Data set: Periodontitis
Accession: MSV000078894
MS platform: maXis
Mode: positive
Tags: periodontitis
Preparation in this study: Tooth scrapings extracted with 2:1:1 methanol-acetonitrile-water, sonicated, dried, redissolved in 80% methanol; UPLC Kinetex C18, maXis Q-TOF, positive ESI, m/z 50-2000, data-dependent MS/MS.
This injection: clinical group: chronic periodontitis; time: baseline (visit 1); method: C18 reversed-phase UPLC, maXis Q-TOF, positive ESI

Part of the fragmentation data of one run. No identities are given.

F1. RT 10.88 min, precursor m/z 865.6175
146.9798 4
162.9531 2
185.0729 2
198.9675 3
240.9719 3
262.0529 4
291.1932 3
325.2059 3
370.1774 3
463.8130 3
465.3326 2
467.5199 2
480.5391 3
586.2801 4
730.4814 2
736.3593 3
863.6733 3
865.6222 100

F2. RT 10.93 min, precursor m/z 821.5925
184.0748 8
479.3375 5
513.3373 4
521.7559 6
531.3113 5
819.5440 6
821.5940 100

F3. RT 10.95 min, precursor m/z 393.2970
136.9313 3
149.0224 5
163.0190 4
262.1180 4
349.2462 3
367.2505 8
393.2987 100

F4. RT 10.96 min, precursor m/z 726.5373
241.1968 8
243.2086 8
351.1367 5
359.0442 6
367.0760 4
393.2980 17
414.2709 5
417.1155 10
447.2346 5
493.1499 4
494.1501 5
495.0688 4
550.2104 5
618.7607 5
627.1583 7
629.1646 12
667.1987 22
668.2108 10
669.1961 17
670.2128 5
673.3044 5
683.2316 100
684.2340 56
685.2311 77
685.4278 8
686.2326 20
686.4375 5
687.2335 13
688.2224 4
689.2266 4
692.1845 5
723.3303 4
723.4883 6
724.2577 43
724.5013 7
726.5298 12

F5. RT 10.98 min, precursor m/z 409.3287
139.0770 4
184.0781 2
223.0544 5
259.1645 3
333.0816 3
339.1411 4
351.2613 2
357.6538 2
368.6581 2
387.2838 2
403.0229 3
406.3289 7
406.8178 14
407.2017 4
409.3298 100

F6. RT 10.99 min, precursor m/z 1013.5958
393.2982 100
394.3005 25
395.3022 6
643.2927 48
644.2943 19
645.2965 5
1013.6083 11

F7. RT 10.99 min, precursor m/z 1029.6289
413.2664 31
414.2733 7
643.2926 100
644.2957 34
645.2975 9

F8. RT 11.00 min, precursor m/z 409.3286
194.1344 2
331.1613 2
337.2108 3
348.1479 3
351.2550 3
357.1505 2
359.6559 4
366.6526 2
368.6614 2
369.2710 2
389.2665 2
406.3192 4
406.8146 5
407.3312 4
409.3285 100

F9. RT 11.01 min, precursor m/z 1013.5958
393.2988 100
394.3003 26
643.2939 49
644.2980 19
645.2941 4
1009.6507 4
1011.6612 4
1013.6082 10

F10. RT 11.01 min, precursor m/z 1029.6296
409.3321 6
413.2657 39
414.2692 12
643.2925 100
644.2945 33
645.3034 6
1029.6317 5

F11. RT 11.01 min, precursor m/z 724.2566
184.0717 5
185.0731 4
361.0566 5
415.1097 6
627.1688 6
667.1983 12
668.1929 6
669.2006 8
683.2311 100
684.2321 40
685.2332 46
686.2347 25
724.2601 23

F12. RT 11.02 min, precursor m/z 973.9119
184.0764 4
457.5469 5
643.2942 100
644.2916 44
645.2878 10
683.2412 17
684.2587 7
685.2299 6
938.5811 5
971.5892 13
973.9083 10

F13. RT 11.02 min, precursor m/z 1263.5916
643.2922 100
644.2925 55
645.2978 12
647.1475 4
1263.5895 21

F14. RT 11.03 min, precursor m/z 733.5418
107.0835 4
124.9977 4
184.0748 29
185.0746 2
285.2452 2
345.2477 3
373.2176 3
394.3046 2
409.3184 2
413.2642 2
513.6926 3
541.7169 3
552.8209 2
577.5287 6
578.5070 2
580.9545 4
591.5380 3
657.0195 3
707.4637 2
731.5693 3
733.5417 100

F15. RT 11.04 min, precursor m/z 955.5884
184.1335 2
219.1791 2
283.0252 2
305.1707 2
410.3417 2
413.2625 1
443.2419 2
466.5344 2
467.5387 2
477.6627 2
509.3118 2
536.4993 2
562.7459 3
621.3050 3
643.3215 2
677.4011 2
678.4146 2
703.3957 2
734.4312 2
764.5724 2
953.5851 2
953.7138 3
955.5905 100

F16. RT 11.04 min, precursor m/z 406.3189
223.0453 58
366.2429 100
369.2627 93
387.2783 55

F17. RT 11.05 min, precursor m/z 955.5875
146.9835 1
220.1846 2
300.8970 3
301.1765 3
305.2245 2
339.2848 1
357.0497 2
369.2041 1
383.2056 1
395.8493 2
413.2668 1
414.2635 2
427.2738 1
443.2378 1
466.5450 1
473.2483 2
477.2894 2
599.5121 2
605.8441 2
657.6217 2
661.4026 2
663.4176 2
677.3919 5
678.4070 2
703.4277 2
721.5009 1
734.4019 2
734.4518 1
735.4384 3
748.4483 2
899.5219 2
935.6624 2
952.6070 2
953.5910 4
955.5906 100

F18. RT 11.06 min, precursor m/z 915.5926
146.9828 8
203.1113 11
259.1701 100
260.1732 23
261.1721 6
286.9971 4
466.5400 16
467.5484 7
478.3327 8
494.5633 5
522.5938 5
523.6069 9
597.4982 9
758.6718 5
781.5561 10
782.5693 5
803.4772 7
804.4711 6
841.5356 5
844.5239 6
848.5420 7
859.5452 6
860.5341 4
898.5915 7
912.5944 9

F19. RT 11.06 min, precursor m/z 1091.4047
116.0533 8
172.1186 12
286.0338 6
466.5392 20
467.5345 9
471.1048 100
472.1079 27
473.1022 33
474.1067 13
475.1057 12
699.7313 6
832.1155 6
955.5993 5
1087.6685 11
1088.6854 10
1089.6895 4

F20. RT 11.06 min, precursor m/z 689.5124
184.0742 13
306.2882 4
325.2743 5
339.2879 7
466.5411 5
533.5330 4
550.5312 4
551.5204 7
644.3433 6
687.3444 5
687.4660 8
689.5171 100

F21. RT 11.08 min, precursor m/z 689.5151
184.0720 13
185.0756 5
264.2676 4
264.3048 4
299.2495 4
306.2925 7
323.2140 3
325.2654 5
550.5288 7
559.3800 3
686.4436 3
689.5173 100

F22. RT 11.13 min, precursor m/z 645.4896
171.1138 3
172.1118 2
313.3056 4
324.2516 3
347.2142 3
398.8745 2
422.8087 4
507.4349 2
558.7702 2
566.7853 4
575.4647 2
583.7221 4
642.4653 2
643.4283 4
643.4755 6
645.4875 100

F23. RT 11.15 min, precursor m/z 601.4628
205.0482 8
598.4159 8
601.4622 100

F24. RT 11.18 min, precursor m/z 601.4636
233.0761 2
279.8556 3
308.3434 2
377.2892 3
424.2386 3
517.3829 3
601.4640 100

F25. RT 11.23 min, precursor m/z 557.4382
352.9049 7
354.8877 7
376.8846 5
444.8652 8
462.8251 6
557.4357 100

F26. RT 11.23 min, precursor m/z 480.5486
366.8624 5
370.9806 8
480.5489 100

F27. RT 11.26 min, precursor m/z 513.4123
172.1111 5
382.8452 8
443.3275 8
473.1059 6
474.4626 5
487.3662 5
510.3308 8
513.4150 100

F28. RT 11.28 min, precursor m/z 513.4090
382.8404 5
450.8255 10
471.1001 7
473.0953 5
475.4636 5
476.4627 6
513.4140 100

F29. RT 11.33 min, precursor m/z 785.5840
124.9995 5
146.9817 7
184.0730 100
185.0755 9
601.5175 5
603.5262 5
781.5416 6
782.5726 10
783.5761 10
783.6450 5
785.5873 19

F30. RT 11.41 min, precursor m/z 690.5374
184.0708 25
267.2347 5
284.2983 6
285.3029 6
308.2976 10
326.3071 16
327.3044 10
516.4990 6
532.4891 5
534.5328 10
535.5264 5
550.5117 21
551.5104 15
552.5379 100
553.5392 20
558.7900 8
560.7750 5
580.7501 6
687.4517 6
687.5259 9
688.5192 8
690.5306 9

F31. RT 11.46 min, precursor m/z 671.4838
125.0007 7
184.0799 6
281.1244 7
319.2240 10
333.1901 10
335.2199 6
336.2208 6
337.2778 7
391.2453 8
392.2561 8
587.7976 5
669.4752 16
671.4874 100

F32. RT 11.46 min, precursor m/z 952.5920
159.0048 5
183.1120 7
697.5222 8
704.5473 5
727.5129 5
762.9556 7
884.6072 100
885.6038 62
885.9666 8
886.4875 5
886.6004 21
886.8018 5
906.5854 17
908.6063 7
948.5703 6
949.6982 8
949.7552 5
950.7737 7
952.5919 34

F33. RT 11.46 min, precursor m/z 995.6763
293.2154 11
494.5597 7
669.4695 7
681.4446 7
683.4377 14
684.4507 9
685.4473 13
697.4381 9
699.4714 5
718.6233 4
884.5865 5
885.5966 13
886.6063 5
991.5906 11
991.6381 14
992.6350 28
993.6548 42
995.6777 100

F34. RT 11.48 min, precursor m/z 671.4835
159.1080 6
319.2343 8
335.2254 8
337.2705 5
377.2664 6
391.2432 7
503.3620 5
669.4689 7
669.5812 5
671.4863 100

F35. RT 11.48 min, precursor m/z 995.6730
125.0944 8
172.1173 8
293.2296 8
319.2122 5
335.2151 12
347.1850 6
682.4279 10
683.4551 22
684.4579 6
685.4612 21
686.4753 10
699.4360 7
701.4552 5
884.6084 14
885.5922 14
886.6072 8
939.5933 8
991.6417 23
992.6346 21
993.6699 64
995.6840 100

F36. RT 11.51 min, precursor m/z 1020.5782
393.8309 7
634.9193 8
884.6099 100
885.6123 35
886.6212 11
974.5809 11
981.6930 10
982.6765 11
983.6956 7
1017.5984 5
1017.6738 9
1018.7358 5

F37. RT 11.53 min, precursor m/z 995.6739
149.1286 4
335.2190 11
349.1931 3
369.3214 4
557.3564 4
567.3656 4
571.3486 3
603.4471 3
664.4677 3
667.4110 3
667.4672 4
669.4733 5
670.4597 3
671.4858 5
681.4331 9
682.4371 8
683.2127 4
683.4454 26
684.4473 14
685.4594 12
686.4567 7
687.4777 3
693.5280 4
697.4207 3
701.4551 4
884.6075 7
885.6006 7
886.6068 3
887.6000 3
939.5888 4
978.6656 4
991.6376 7
992.6427 7
992.7332 4
993.6573 51
995.6740 100

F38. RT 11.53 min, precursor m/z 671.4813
269.1649 7
319.2255 11
320.2430 7
339.2975 5
375.2409 19
389.2281 7
669.4694 41
671.4821 100

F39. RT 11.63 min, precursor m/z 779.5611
95.0828 6
111.1173 7
129.0575 7
146.9829 45
184.0038 6
184.0732 69
189.0173 7
198.9774 7
216.9848 6
273.9815 7
279.2702 7
313.2762 8
339.2799 8
385.2806 9
473.7930 7
495.3296 6
497.3165 35
498.3071 8
523.3259 27
524.3187 8
560.7625 8
575.4974 23
578.5426 8
597.4847 13
598.4871 7
609.8928 7
617.4973 6
642.7175 6
675.1411 6
698.2157 6
706.5377 6
721.4713 7
754.2084 6
777.2141 8
777.5560 10
779.5632 100

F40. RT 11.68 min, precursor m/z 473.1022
116.0525 100
117.0561 9
128.1396 11
172.0219 5
172.1167 94
173.1219 11
174.1131 17
208.0787 7
263.9787 5
286.0370 4
288.0391 5
430.2032 6
470.3301 6
470.4134 5
471.1067 52
473.1045 66
